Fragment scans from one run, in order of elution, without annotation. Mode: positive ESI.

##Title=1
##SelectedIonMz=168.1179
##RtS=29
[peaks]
(84.089, 15),
(84.967, 100),
(95.067, 79),
(102.976, 22),
(112.093, 16),
(124.055, 7),
(134.066, 32),
(149.052, 15),
(150.060, 10),
(152.076, 10)
$$$$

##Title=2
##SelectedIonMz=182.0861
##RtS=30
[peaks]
(91.061, 100),
(95.056, 41),
(105.050, 10),
(107.055, 21),
(118.071, 9),
(119.055, 54),
(123.050, 45),
(131.025, 10),
(136.081, 62),
(149.036, 9)
$$$$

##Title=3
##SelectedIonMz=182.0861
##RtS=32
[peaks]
(91.061, 100),
(95.056, 50),
(105.051, 14),
(107.055, 19),
(118.071, 6),
(119.055, 65),
(123.050, 46),
(136.082, 71),
(147.049, 6),
(149.035, 7)
$$$$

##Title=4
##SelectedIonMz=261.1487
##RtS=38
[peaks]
(84.052, 14),
(84.088, 100),
(86.103, 32),
(130.056, 12),
(130.092, 13),
(168.107, 12),
(170.085, 14),
(195.117, 19),
(213.130, 16),
(246.089, 12)
$$$$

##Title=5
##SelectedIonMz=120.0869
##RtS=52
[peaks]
(77.046, 31),
(91.062, 53),
(95.056, 34),
(102.053, 9),
(103.061, 100),
(104.061, 9),
(105.051, 48),
(106.054, 8),
(118.072, 11),
(120.088, 18)
$$$$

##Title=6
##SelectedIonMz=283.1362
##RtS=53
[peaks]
(118.071, 18),
(120.087, 52),
(121.071, 15),
(129.108, 14),
(142.072, 15),
(144.087, 32),
(146.065, 92),
(159.097, 22),
(188.075, 100),
(236.188, 22)
$$$$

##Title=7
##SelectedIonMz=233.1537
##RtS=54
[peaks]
(74.067, 41),
(84.089, 34),
(86.105, 100),
(116.075, 24),
(132.109, 21),
(142.128, 21),
(144.086, 21),
(186.942, 24),
(204.954, 26),
(216.943, 41)
$$$$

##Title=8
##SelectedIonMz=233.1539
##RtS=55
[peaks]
(74.069, 36),
(84.089, 31),
(84.965, 37),
(86.103, 100),
(158.934, 30),
(174.989, 25),
(187.150, 33),
(198.935, 49),
(204.949, 21),
(216.945, 100)
$$$$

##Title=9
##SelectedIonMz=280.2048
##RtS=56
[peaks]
(84.088, 16),
(120.087, 27),
(121.070, 10),
(151.129, 43),
(169.937, 9),
(219.192, 17),
(235.185, 100),
(236.188, 11),
(236.950, 11),
(280.207, 55)
$$$$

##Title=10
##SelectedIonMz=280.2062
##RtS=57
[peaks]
(84.087, 9),
(120.087, 18),
(121.071, 7),
(151.128, 28),
(213.926, 11),
(219.190, 22),
(235.185, 100),
(236.187, 11),
(236.952, 7),
(280.206, 33)
$$$$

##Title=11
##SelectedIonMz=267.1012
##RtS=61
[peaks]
(110.079, 12),
(120.051, 100),
(120.089, 7),
(121.050, 7),
(123.050, 13),
(129.108, 7),
(130.071, 9),
(134.066, 6),
(234.956, 20),
(248.973, 8)
$$$$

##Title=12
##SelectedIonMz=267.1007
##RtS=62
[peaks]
(84.089, 16),
(95.056, 7),
(110.075, 8),
(120.050, 100),
(120.086, 9),
(123.049, 24),
(134.066, 8),
(150.057, 9),
(152.074, 12),
(234.956, 12)
$$$$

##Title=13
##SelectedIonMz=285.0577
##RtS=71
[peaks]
(118.071, 16),
(130.071, 11),
(132.087, 11),
(144.087, 28),
(146.066, 100),
(147.069, 11),
(159.097, 19),
(170.065, 8),
(188.076, 86),
(263.910, 10)
$$$$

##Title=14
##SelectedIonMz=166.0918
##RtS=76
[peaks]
(79.062, 8),
(84.967, 70),
(93.077, 8),
(95.057, 7),
(102.977, 16),
(103.061, 66),
(105.051, 12),
(120.087, 100),
(133.988, 9),
(142.990, 16)
$$$$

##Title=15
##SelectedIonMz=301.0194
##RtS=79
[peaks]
(108.075, 17),
(185.089, 45),
(186.095, 100),
(187.099, 14),
(204.036, 14),
(212.921, 15),
(221.064, 49),
(223.058, 19),
(230.932, 17),
(248.946, 23)
$$$$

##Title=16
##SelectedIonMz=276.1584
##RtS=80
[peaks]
(86.105, 4),
(198.935, 7),
(216.945, 15),
(234.919, 4),
(234.956, 100),
(235.957, 10),
(236.953, 8),
(252.967, 31),
(253.965, 4),
(254.967, 3)
$$$$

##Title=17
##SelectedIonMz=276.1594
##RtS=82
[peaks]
(86.104, 3),
(120.085, 3),
(136.080, 6),
(143.124, 3),
(198.934, 8),
(216.945, 12),
(234.956, 100),
(235.957, 8),
(236.952, 5),
(252.966, 27)
$$$$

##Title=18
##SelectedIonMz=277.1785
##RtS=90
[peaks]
(100.082, 17),
(118.092, 16),
(136.081, 9),
(198.934, 11),
(203.942, 5),
(216.945, 14),
(234.956, 100),
(235.956, 10),
(236.956, 8),
(252.966, 35)
$$$$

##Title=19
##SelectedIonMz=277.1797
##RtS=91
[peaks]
(82.071, 5),
(100.083, 37),
(118.093, 19),
(136.083, 12),
(198.936, 11),
(216.947, 18),
(234.956, 100),
(235.957, 12),
(236.954, 9),
(252.967, 28)
$$$$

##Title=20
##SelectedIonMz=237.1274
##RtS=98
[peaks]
(120.086, 30),
(168.931, 6),
(169.938, 12),
(183.919, 7),
(186.941, 7),
(198.937, 15),
(201.926, 8),
(203.944, 16),
(216.942, 17),
(234.956, 100)
$$$$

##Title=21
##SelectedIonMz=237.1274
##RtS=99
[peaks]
(120.086, 25),
(169.938, 9),
(183.917, 6),
(198.936, 9),
(201.927, 12),
(203.943, 15),
(204.953, 8),
(216.945, 16),
(218.944, 7),
(234.956, 100)
$$$$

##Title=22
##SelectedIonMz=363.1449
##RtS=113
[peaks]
(86.042, 14),
(113.078, 8),
(260.107, 34),
(276.099, 7),
(278.117, 39),
(279.122, 8),
(304.096, 100),
(305.101, 15),
(337.210, 12),
(338.910, 7)
$$$$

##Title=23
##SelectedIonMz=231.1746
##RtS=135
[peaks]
(70.073, 31),
(72.089, 73),
(86.103, 65),
(116.077, 100),
(117.080, 9),
(132.106, 7),
(156.979, 7),
(158.933, 10),
(186.938, 10),
(200.951, 7)
$$$$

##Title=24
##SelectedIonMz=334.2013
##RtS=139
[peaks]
(74.067, 10),
(86.103, 20),
(102.062, 18),
(112.083, 13),
(130.092, 100),
(132.108, 23),
(157.103, 11),
(173.098, 19),
(175.113, 34),
(233.154, 13)
$$$$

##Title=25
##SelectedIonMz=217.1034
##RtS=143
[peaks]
(84.967, 8),
(107.055, 6),
(109.108, 6),
(143.080, 11),
(144.086, 100),
(145.087, 7),
(154.128, 14),
(169.084, 8),
(194.949, 10),
(200.031, 6)
$$$$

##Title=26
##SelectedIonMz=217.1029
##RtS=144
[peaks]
(98.981, 5),
(131.004, 5),
(143.080, 9),
(144.086, 100),
(145.088, 14),
(154.130, 16),
(158.024, 6),
(158.933, 5),
(169.082, 10),
(186.933, 5)
$$$$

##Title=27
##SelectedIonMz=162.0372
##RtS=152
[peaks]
(89.046, 35),
(107.054, 12),
(116.056, 100),
(117.060, 12),
(133.058, 11),
(134.066, 32),
(143.041, 8),
(144.050, 66),
(145.057, 15),
(146.066, 8)
$$$$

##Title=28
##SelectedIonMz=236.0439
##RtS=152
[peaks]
(116.055, 9),
(134.065, 11),
(144.050, 14),
(146.065, 8),
(162.061, 100),
(163.064, 11),
(202.022, 8),
(210.049, 13),
(220.032, 12),
(228.058, 10)
$$$$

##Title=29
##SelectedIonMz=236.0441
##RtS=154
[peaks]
(116.056, 8),
(134.066, 14),
(144.051, 13),
(162.060, 100),
(163.063, 10),
(192.039, 7),
(202.024, 7),
(210.048, 14),
(220.032, 9),
(228.060, 9)
$$$$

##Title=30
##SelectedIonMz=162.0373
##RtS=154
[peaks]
(89.046, 37),
(106.072, 7),
(107.056, 13),
(116.056, 100),
(117.062, 9),
(133.059, 8),
(134.066, 37),
(144.051, 66),
(145.055, 10),
(146.065, 5)
$$$$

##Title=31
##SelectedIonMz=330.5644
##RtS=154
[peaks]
(162.061, 100),
(163.064, 9),
(208.065, 10),
(210.048, 8),
(220.033, 8),
(238.043, 13),
(254.037, 8),
(256.054, 16),
(264.022, 16),
(282.033, 41)
$$$$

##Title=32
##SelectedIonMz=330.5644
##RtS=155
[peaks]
(162.061, 100),
(163.064, 10),
(208.065, 10),
(210.049, 8),
(220.033, 8),
(238.043, 14),
(254.038, 8),
(256.054, 15),
(264.022, 16),
(282.033, 41)
$$$$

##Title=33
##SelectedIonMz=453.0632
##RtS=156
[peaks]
(162.061, 13),
(220.032, 5),
(238.043, 12),
(246.015, 13),
(256.053, 17),
(264.023, 36),
(282.033, 100),
(283.035, 11),
(300.043, 22),
(453.064, 10)
$$$$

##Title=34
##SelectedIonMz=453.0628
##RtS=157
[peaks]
(162.061, 14),
(220.032, 6),
(238.043, 10),
(246.014, 15),
(256.053, 17),
(264.022, 37),
(282.032, 100),
(283.035, 13),
(300.042, 19),
(453.062, 12)
$$$$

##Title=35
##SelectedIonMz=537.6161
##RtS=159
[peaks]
(162.060, 100),
(163.063, 10),
(190.055, 30),
(208.065, 72),
(264.022, 19),
(282.032, 57),
(300.043, 10),
(453.062, 74),
(454.066, 18),
(471.073, 29)
$$$$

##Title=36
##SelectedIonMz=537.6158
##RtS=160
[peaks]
(162.060, 100),
(163.064, 9),
(190.055, 29),
(208.065, 70),
(264.023, 18),
(282.033, 59),
(300.042, 11),
(453.062, 74),
(454.067, 18),
(471.073, 27)
$$$$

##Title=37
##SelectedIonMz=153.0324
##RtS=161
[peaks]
(115.049, 27),
(116.055, 100),
(117.062, 39),
(119.026, 39),
(128.031, 55),
(133.059, 28),
(143.041, 39),
(144.050, 62),
(145.059, 60),
(148.045, 35)
$$$$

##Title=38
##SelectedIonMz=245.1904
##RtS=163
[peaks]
(86.104, 20),
(134.066, 11),
(144.050, 13),
(162.061, 100),
(192.038, 11),
(210.048, 20),
(220.034, 15),
(228.059, 14),
(236.027, 8),
(238.043, 25)
$$$$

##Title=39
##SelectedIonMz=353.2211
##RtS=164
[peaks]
(84.089, 24),
(122.078, 21),
(130.092, 20),
(162.061, 55),
(165.108, 64),
(248.180, 37),
(282.031, 31),
(294.182, 25),
(336.195, 100),
(353.222, 28)
$$$$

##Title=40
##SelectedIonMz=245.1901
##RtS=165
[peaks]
(86.104, 31),
(134.066, 7),
(144.051, 12),
(162.061, 100),
(202.023, 8),
(210.049, 23),
(220.032, 20),
(228.058, 15),
(236.028, 8),
(238.043, 26)
$$$$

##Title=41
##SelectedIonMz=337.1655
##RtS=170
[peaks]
(84.088, 10),
(120.088, 10),
(129.108, 10),
(132.086, 8),
(136.082, 8),
(146.066, 10),
(162.059, 17),
(234.127, 100),
(235.130, 11),
(282.031, 12)
$$$$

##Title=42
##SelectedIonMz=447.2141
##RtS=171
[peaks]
(86.103, 4),
(117.041, 5),
(136.081, 4),
(145.034, 35),
(146.037, 4),
(149.066, 5),
(175.044, 11),
(177.060, 100),
(178.067, 14),
(311.095, 8)
$$$$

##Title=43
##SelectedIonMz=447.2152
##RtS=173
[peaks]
(72.088, 6),
(86.103, 8),
(136.081, 5),
(145.033, 33),
(146.038, 5),
(162.063, 5),
(175.044, 15),
(177.060, 100),
(178.064, 12),
(311.094, 8)
$$$$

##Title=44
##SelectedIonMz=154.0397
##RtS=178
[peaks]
(116.056, 5),
(117.062, 15),
(128.033, 9),
(128.056, 100),
(129.052, 14),
(130.070, 5),
(144.050, 6),
(145.058, 12),
(146.066, 69),
(147.070, 10)
$$$$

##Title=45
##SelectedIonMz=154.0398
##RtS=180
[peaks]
(90.955, 2),
(116.055, 4),
(117.063, 6),
(118.071, 3),
(128.055, 100),
(129.053, 14),
(130.071, 5),
(145.058, 9),
(146.066, 74),
(147.067, 6)
$$$$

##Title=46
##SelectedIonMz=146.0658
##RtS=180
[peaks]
(91.061, 11),
(95.055, 3),
(105.050, 4),
(117.064, 8),
(118.072, 4),
(119.056, 4),
(128.056, 100),
(129.054, 27),
(130.070, 3),
(146.066, 52)
$$$$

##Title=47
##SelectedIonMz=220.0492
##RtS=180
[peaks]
(118.073, 6),
(120.086, 5),
(128.057, 28),
(130.071, 9),
(132.050, 5),
(146.066, 100),
(147.070, 10),
(162.062, 6),
(184.014, 9),
(202.022, 17)
$$$$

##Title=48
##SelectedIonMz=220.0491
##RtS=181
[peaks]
(118.073, 6),
(120.088, 7),
(128.055, 26),
(130.071, 9),
(132.049, 6),
(146.065, 100),
(147.069, 11),
(162.061, 15),
(184.012, 12),
(202.023, 26)
$$$$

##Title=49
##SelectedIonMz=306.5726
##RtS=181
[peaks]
(146.066, 100),
(147.069, 9),
(188.076, 10),
(192.070, 10),
(202.023, 7),
(220.033, 18),
(238.043, 32),
(240.059, 14),
(248.027, 20),
(266.038, 44)
$$$$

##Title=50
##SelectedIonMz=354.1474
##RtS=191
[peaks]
(130.071, 62),
(134.066, 30),
(136.081, 25),
(150.060, 82),
(152.076, 100),
(163.092, 43),
(164.075, 41),
(225.093, 47),
(249.107, 32),
(281.131, 31)
$$$$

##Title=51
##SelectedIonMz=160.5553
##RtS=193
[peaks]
(89.045, 15),
(91.060, 17),
(94.073, 11),
(104.058, 14),
(116.055, 100),
(118.072, 24),
(122.065, 40),
(134.066, 10),
(144.049, 62),
(146.065, 12)
$$$$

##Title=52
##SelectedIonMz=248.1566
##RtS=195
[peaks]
(84.088, 26),
(107.056, 26),
(112.119, 23),
(155.124, 50),
(205.022, 28),
(209.043, 21),
(223.032, 65),
(225.096, 100),
(226.098, 21),
(241.042, 53)
$$$$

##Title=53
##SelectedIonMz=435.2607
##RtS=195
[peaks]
(86.103, 80),
(129.108, 41),
(177.058, 41),
(185.170, 100),
(199.112, 77),
(204.139, 58),
(227.107, 99),
(285.105, 71),
(303.115, 98),
(318.181, 67)
$$$$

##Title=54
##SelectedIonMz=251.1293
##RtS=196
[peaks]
(84.089, 12),
(107.056, 11),
(177.029, 17),
(187.012, 24),
(187.031, 14),
(205.021, 41),
(209.046, 11),
(223.032, 100),
(234.955, 14),
(241.042, 71)
$$$$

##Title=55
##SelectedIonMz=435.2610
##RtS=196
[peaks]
(86.103, 62),
(129.108, 30),
(177.059, 37),
(178.064, 34),
(185.171, 40),
(199.113, 34),
(227.108, 44),
(285.105, 59),
(303.114, 100),
(318.183, 33)
$$$$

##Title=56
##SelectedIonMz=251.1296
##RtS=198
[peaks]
(120.085, 14),
(177.029, 14),
(187.013, 12),
(187.032, 18),
(197.048, 12),
(205.023, 33),
(209.042, 14),
(223.033, 100),
(234.955, 30),
(241.042, 81)
$$$$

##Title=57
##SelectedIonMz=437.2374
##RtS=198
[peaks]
(86.104, 7),
(110.076, 4),
(120.086, 6),
(251.098, 6),
(256.138, 5),
(269.110, 19),
(287.121, 38),
(288.125, 6),
(305.131, 34),
(437.238, 100)
$$$$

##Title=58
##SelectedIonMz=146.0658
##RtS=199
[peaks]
(75.030, 2),
(101.045, 2),
(105.051, 5),
(119.055, 3),
(128.056, 100),
(129.052, 24),
(130.048, 4),
(146.066, 52)
$$$$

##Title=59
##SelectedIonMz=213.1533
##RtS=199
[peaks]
(79.062, 15),
(91.061, 9),
(93.076, 33),
(105.051, 5),
(105.077, 6),
(107.092, 24),
(133.107, 15),
(135.123, 100),
(136.126, 7),
(149.139, 6)
$$$$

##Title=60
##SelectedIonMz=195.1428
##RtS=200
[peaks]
(79.062, 16),
(91.060, 10),
(93.076, 35),
(105.051, 12),
(105.076, 17),
(107.092, 16),
(133.107, 17),
(135.051, 11),
(135.122, 100),
(174.988, 10)
$$$$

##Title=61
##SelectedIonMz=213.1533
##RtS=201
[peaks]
(79.062, 14),
(91.061, 13),
(93.077, 33),
(105.052, 5),
(105.076, 8),
(107.092, 19),
(133.108, 15),
(135.123, 100),
(136.126, 6),
(149.138, 7)
$$$$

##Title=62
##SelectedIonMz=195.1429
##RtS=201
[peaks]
(79.062, 22),
(91.060, 13),
(93.076, 23),
(95.056, 10),
(107.054, 10),
(107.092, 25),
(135.051, 18),
(135.123, 100),
(147.068, 12),
(174.992, 10)
$$$$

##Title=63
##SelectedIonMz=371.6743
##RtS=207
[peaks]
(70.074, 18),
(86.104, 24),
(110.077, 100),
(120.087, 36),
(153.072, 56),
(170.097, 16),
(171.027, 16),
(181.066, 20),
(217.138, 81),
(245.133, 40)
$$$$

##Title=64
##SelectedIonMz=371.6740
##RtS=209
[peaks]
(70.073, 25),
(86.104, 15),
(110.078, 100),
(111.062, 15),
(120.087, 35),
(121.049, 15),
(153.071, 52),
(181.065, 17),
(217.138, 87),
(245.133, 32)
$$$$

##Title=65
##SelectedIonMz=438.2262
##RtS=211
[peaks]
(86.067, 22),
(86.104, 29),
(112.082, 11),
(130.093, 14),
(132.071, 100),
(147.051, 10),
(187.149, 13),
(206.122, 26),
(225.164, 12),
(245.155, 40)
$$$$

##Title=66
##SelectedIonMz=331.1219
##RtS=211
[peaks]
(121.070, 13),
(123.050, 40),
(149.065, 100),
(152.076, 68),
(161.065, 35),
(170.086, 29),
(198.070, 9),
(259.120, 11),
(283.127, 18),
(295.101, 10)
$$$$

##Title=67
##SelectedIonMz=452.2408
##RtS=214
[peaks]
(86.104, 9),
(100.082, 36),
(126.097, 4),
(146.087, 100),
(147.091, 8),
(156.071, 11),
(213.164, 7),
(239.180, 11),
(241.159, 6),
(259.169, 20)
$$$$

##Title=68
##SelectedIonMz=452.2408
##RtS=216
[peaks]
(86.103, 9),
(100.082, 35),
(120.086, 3),
(146.087, 100),
(147.090, 9),
(156.071, 8),
(213.164, 6),
(239.179, 4),
(241.159, 5),
(259.169, 19)
$$$$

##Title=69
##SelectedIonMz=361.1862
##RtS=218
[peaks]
(70.072, 2),
(86.103, 6),
(110.079, 5),
(116.075, 2),
(120.087, 5),
(137.065, 4),
(289.166, 100),
(290.092, 2),
(290.170, 13),
(361.186, 82)
$$$$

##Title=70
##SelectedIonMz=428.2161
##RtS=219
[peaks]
(70.073, 16),
(86.103, 44),
(101.077, 17),
(110.078, 100),
(120.087, 45),
(159.120, 14),
(217.139, 64),
(218.138, 13),
(232.079, 28),
(245.133, 42)
$$$$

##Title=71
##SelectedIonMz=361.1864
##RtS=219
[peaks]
(84.088, 4),
(86.104, 17),
(87.105, 4),
(110.077, 4),
(116.076, 5),
(120.087, 12),
(130.071, 4),
(289.167, 100),
(290.172, 9),
(361.187, 62)
$$$$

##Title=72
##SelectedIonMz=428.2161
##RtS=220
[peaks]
(86.104, 52),
(101.078, 17),
(110.078, 100),
(120.087, 32),
(208.112, 15),
(216.128, 19),
(217.138, 75),
(218.142, 15),
(232.080, 25),
(245.133, 46)
$$$$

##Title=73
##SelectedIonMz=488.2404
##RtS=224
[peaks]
(108.051, 9),
(120.087, 7),
(122.066, 15),
(126.061, 10),
(138.061, 24),
(166.055, 100),
(167.058, 8),
(170.123, 8),
(295.169, 11),
(488.241, 26)
$$$$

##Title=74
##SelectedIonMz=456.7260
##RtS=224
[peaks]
(86.104, 50),
(110.077, 73),
(120.088, 32),
(136.083, 15),
(143.124, 100),
(171.119, 18),
(217.139, 79),
(232.080, 41),
(245.132, 38),
(246.138, 17)
$$$$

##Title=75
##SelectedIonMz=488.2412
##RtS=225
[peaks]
(108.051, 9),
(120.087, 6),
(122.066, 16),
(126.061, 11),
(138.061, 22),
(166.055, 100),
(167.058, 10),
(170.122, 7),
(295.170, 13),
(488.241, 20)
$$$$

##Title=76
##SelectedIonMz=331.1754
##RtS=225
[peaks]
(120.088, 3),
(123.050, 3),
(259.109, 2),
(259.155, 100),
(260.159, 11),
(331.176, 83)
$$$$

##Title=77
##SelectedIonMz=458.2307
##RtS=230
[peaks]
(86.104, 13),
(110.078, 7),
(120.087, 9),
(129.106, 5),
(136.045, 100),
(137.048, 8),
(217.138, 5),
(265.158, 11),
(303.139, 7),
(458.231, 8)
$$$$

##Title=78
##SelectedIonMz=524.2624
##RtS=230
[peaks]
(86.103, 9),
(117.060, 7),
(120.087, 13),
(200.097, 7),
(218.107, 100),
(219.110, 11),
(228.090, 9),
(245.118, 8),
(313.179, 7),
(331.190, 27)
$$$$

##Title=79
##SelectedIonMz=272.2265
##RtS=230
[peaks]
(91.062, 5),
(93.077, 6),
(133.107, 7),
(214.080, 5),
(222.190, 18),
(234.957, 14),
(252.965, 8),
(254.216, 100),
(255.215, 13),
(272.227, 33)
$$$$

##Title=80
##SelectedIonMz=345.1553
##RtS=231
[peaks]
(86.103, 9),
(110.080, 10),
(131.090, 8),
(166.093, 10),
(261.121, 7),
(263.091, 8),
(273.134, 76),
(287.151, 15),
(327.101, 13),
(345.155, 100)
$$$$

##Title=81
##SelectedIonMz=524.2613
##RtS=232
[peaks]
(86.104, 9),
(117.061, 8),
(120.086, 15),
(200.097, 10),
(218.106, 100),
(219.109, 9),
(228.093, 10),
(245.119, 10),
(313.179, 14),
(331.189, 24)
$$$$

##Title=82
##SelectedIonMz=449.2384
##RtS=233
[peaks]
(86.103, 14),
(110.078, 9),
(120.087, 21),
(146.089, 25),
(159.098, 14),
(180.105, 14),
(308.116, 9),
(377.218, 100),
(378.223, 21),
(449.240, 98)
$$$$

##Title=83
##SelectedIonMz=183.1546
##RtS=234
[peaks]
(72.089, 100),
(73.092, 11),
(95.054, 6),
(97.974, 7),
(116.978, 7),
(136.085, 17),
(156.981, 7),
(158.974, 13),
(174.989, 26),
(176.986, 16)
$$$$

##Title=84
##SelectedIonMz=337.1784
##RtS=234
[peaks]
(120.085, 3),
(124.081, 12),
(131.092, 3),
(136.081, 32),
(138.098, 3),
(164.076, 100),
(165.078, 5),
(181.102, 6),
(182.086, 20),
(323.160, 3)
$$$$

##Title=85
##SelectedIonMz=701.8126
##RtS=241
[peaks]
(86.105, 19),
(110.078, 100),
(154.067, 26),
(213.126, 25),
(215.144, 12),
(217.136, 18),
(245.132, 22),
(329.132, 11),
(491.181, 10),
(548.201, 19)
$$$$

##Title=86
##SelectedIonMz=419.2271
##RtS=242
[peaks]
(107.056, 3),
(120.090, 3),
(292.230, 2),
(347.207, 100),
(348.208, 18),
(416.273, 3),
(417.221, 2),
(419.228, 82)
$$$$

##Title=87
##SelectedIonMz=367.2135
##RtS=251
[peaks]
(119.092, 10),
(120.085, 7),
(131.078, 10),
(133.107, 7),
(159.124, 8),
(173.138, 9),
(180.106, 9),
(319.112, 7),
(365.197, 17),
(367.210, 100)
$$$$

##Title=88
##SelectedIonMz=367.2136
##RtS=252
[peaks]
(105.076, 13),
(107.091, 7),
(126.099, 6),
(145.107, 15),
(163.119, 7),
(228.057, 7),
(322.183, 8),
(365.162, 7),
(365.195, 15),
(367.212, 100)
$$$$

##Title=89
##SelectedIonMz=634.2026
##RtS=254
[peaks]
(518.226, 3),
(522.246, 4),
(534.221, 15),
(535.225, 5),
(536.237, 100),
(537.240, 35),
(538.237, 9),
(552.230, 3),
(554.247, 8),
(555.247, 4)
$$$$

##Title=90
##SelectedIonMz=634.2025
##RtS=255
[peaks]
(518.228, 3),
(522.248, 4),
(534.222, 12),
(535.222, 4),
(536.237, 100),
(537.240, 32),
(538.236, 9),
(552.234, 3),
(554.247, 9),
(555.249, 3)
$$$$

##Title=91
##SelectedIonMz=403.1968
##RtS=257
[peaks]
(144.086, 3),
(180.103, 3),
(273.170, 12),
(274.175, 3),
(331.176, 100),
(332.178, 18),
(345.192, 11),
(346.189, 3),
(357.160, 3),
(403.196, 93)
$$$$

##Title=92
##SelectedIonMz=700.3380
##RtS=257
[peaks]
(450.172, 59),
(451.177, 56),
(452.182, 15),
(536.239, 9),
(575.255, 31),
(576.258, 25),
(577.266, 14),
(656.184, 19),
(698.324, 31),
(700.338, 100)
$$$$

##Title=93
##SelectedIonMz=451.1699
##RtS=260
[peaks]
(110.077, 18),
(156.082, 27),
(351.188, 11),
(369.068, 81),
(370.071, 18),
(376.205, 12),
(387.077, 100),
(388.083, 21),
(435.285, 11),
(449.224, 8)
$$$$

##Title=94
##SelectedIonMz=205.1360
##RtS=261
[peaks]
(107.056, 11),
(131.054, 10),
(150.040, 15),
(155.033, 12),
(159.044, 12),
(164.037, 100),
(173.042, 69),
(179.007, 14),
(182.047, 35),
(197.016, 17)
$$$$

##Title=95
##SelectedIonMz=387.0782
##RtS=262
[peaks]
(119.092, 4),
(228.052, 100),
(229.056, 17),
(256.042, 7),
(317.197, 11),
(325.017, 6),
(343.033, 6),
(369.066, 11),
(385.041, 13),
(387.080, 22)
$$$$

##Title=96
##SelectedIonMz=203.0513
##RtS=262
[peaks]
(147.049, 17),
(150.039, 17),
(155.030, 10),
(159.044, 21),
(160.998, 11),
(164.036, 100),
(173.041, 61),
(179.007, 19),
(182.046, 20),
(197.019, 20)
$$$$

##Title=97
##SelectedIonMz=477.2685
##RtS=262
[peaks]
(247.093, 4),
(325.151, 5),
(351.185, 10),
(369.197, 9),
(399.125, 4),
(405.247, 81),
(406.251, 17),
(407.255, 4),
(451.171, 4),
(477.269, 100)
$$$$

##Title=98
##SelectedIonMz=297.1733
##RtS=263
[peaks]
(110.068, 30),
(124.082, 32),
(126.097, 30),
(164.076, 32),
(211.127, 44),
(225.143, 19),
(271.147, 19),
(283.149, 22),
(285.163, 100),
(286.167, 19)
$$$$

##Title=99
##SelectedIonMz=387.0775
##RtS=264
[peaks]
(119.089, 7),
(124.083, 8),
(135.123, 10),
(180.107, 14),
(228.051, 100),
(229.052, 13),
(306.248, 8),
(317.197, 19),
(367.028, 9),
(369.067, 18)
$$$$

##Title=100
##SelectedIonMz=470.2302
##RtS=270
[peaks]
(156.083, 22),
(180.107, 16),
(261.128, 39),
(262.128, 11),
(345.148, 100),
(346.152, 28),
(349.172, 14),
(351.188, 12),
(367.183, 14),
(468.306, 19)
$$$$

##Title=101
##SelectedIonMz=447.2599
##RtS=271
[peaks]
(110.077, 5),
(124.081, 16),
(134.035, 6),
(140.113, 8),
(156.082, 5),
(253.198, 7),
(351.187, 5),
(375.238, 93),
(376.241, 22),
(447.258, 100)
$$$$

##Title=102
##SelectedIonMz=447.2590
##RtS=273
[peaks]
(110.078, 4),
(124.082, 12),
(134.033, 3),
(140.114, 8),
(253.196, 5),
(375.238, 100),
(376.242, 20),
(377.243, 3),
(445.257, 4),
(447.259, 84)
$$$$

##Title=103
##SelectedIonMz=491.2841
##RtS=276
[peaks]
(247.092, 4),
(333.177, 4),
(351.187, 10),
(369.197, 14),
(387.209, 5),
(419.264, 90),
(420.268, 17),
(421.269, 4),
(489.315, 7),
(491.284, 100)
$$$$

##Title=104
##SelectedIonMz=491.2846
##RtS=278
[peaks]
(180.107, 6),
(204.070, 4),
(351.189, 7),
(367.132, 4),
(369.146, 5),
(369.197, 7),
(419.264, 78),
(420.267, 18),
(489.315, 3),
(491.285, 100)
$$$$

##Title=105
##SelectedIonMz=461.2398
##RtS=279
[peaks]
(144.107, 18),
(145.106, 9),
(228.052, 16),
(331.208, 15),
(389.218, 84),
(390.222, 32),
(403.231, 12),
(459.234, 11),
(459.282, 10),
(461.239, 100)
$$$$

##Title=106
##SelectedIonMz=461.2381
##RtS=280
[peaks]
(144.107, 20),
(228.052, 69),
(229.055, 11),
(256.047, 25),
(315.084, 14),
(331.214, 14),
(389.218, 100),
(390.223, 13),
(459.270, 12),
(461.239, 99)
$$$$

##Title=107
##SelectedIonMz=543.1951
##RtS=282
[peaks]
(180.108, 17),
(331.086, 30),
(427.217, 22),
(431.241, 18),
(445.227, 100),
(446.233, 25),
(463.236, 22),
(525.182, 28),
(541.299, 24),
(543.196, 67)
$$$$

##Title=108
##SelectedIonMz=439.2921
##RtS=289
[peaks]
(85.036, 23),
(103.082, 17),
(123.050, 31),
(131.076, 100),
(132.081, 9),
(137.066, 10),
(249.188, 10),
(277.184, 24),
(379.214, 10),
(439.288, 10)
$$$$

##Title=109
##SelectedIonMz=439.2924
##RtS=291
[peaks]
(103.082, 28),
(117.098, 9),
(123.050, 15),
(131.077, 100),
(137.066, 50),
(177.060, 10),
(277.179, 10),
(308.072, 12),
(351.089, 13),
(437.260, 9)
$$$$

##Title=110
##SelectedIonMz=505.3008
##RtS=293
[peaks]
(213.167, 2),
(355.265, 14),
(356.270, 3),
(373.276, 4),
(411.251, 2),
(433.280, 65),
(434.284, 16),
(503.304, 3),
(503.336, 3),
(505.300, 100)
$$$$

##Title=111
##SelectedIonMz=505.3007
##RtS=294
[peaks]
(355.266, 12),
(356.269, 3),
(373.276, 3),
(433.280, 69),
(434.283, 16),
(435.284, 2),
(447.293, 2),
(503.301, 4),
(503.335, 5),
(505.301, 100)
$$$$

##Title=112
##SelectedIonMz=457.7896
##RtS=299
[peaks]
(149.102, 15),
(159.122, 10),
(351.188, 5),
(355.267, 15),
(356.272, 5),
(389.254, 100),
(390.259, 10),
(429.236, 6),
(431.269, 12),
(447.244, 11)
$$$$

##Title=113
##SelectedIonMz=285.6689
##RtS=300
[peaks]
(105.076, 16),
(159.122, 22),
(197.113, 16),
(200.119, 16),
(206.119, 42),
(215.125, 66),
(224.129, 100),
(233.135, 34),
(269.110, 16),
(271.125, 16)
$$$$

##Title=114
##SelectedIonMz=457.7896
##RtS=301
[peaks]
(149.102, 15),
(355.269, 17),
(356.275, 6),
(373.276, 7),
(389.254, 100),
(390.257, 7),
(429.235, 9),
(431.267, 9),
(445.205, 7),
(447.245, 15)
$$$$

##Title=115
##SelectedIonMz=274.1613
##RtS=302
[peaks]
(105.077, 26),
(119.090, 27),
(133.105, 25),
(145.106, 33),
(159.124, 34),
(200.121, 28),
(206.120, 60),
(215.125, 75),
(224.129, 100),
(233.134, 36)
$$$$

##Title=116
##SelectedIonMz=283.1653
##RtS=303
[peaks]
(105.076, 15),
(159.122, 25),
(161.138, 14),
(187.110, 17),
(200.118, 17),
(206.119, 38),
(215.124, 75),
(224.129, 100),
(233.133, 30),
(269.110, 14)
$$$$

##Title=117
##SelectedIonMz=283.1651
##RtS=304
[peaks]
(159.122, 16),
(187.111, 20),
(196.113, 13),
(197.111, 15),
(200.119, 19),
(206.118, 36),
(215.124, 68),
(224.129, 100),
(233.134, 31),
(269.108, 13)
$$$$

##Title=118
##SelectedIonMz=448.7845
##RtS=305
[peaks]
(95.092, 8),
(147.123, 12),
(159.122, 20),
(161.138, 10),
(337.254, 11),
(355.268, 35),
(411.225, 14),
(429.235, 36),
(446.402, 8),
(447.243, 100)
$$$$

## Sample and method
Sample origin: Mus musculus
Mass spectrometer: impact
Method: LC-MS C18 positive ESI, maXis Impact
Health: Chagas disease (infected)
Material: feces
Treatment: Trypanosoma cruzi infection (CL+Luc)
Infection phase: post
Extract: 50% methanol
Latitude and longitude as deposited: 32.84 N, 117.26 W
Time: day 64 post-infection
Tags: Chagas, fecal, Trypanosoma cruzi
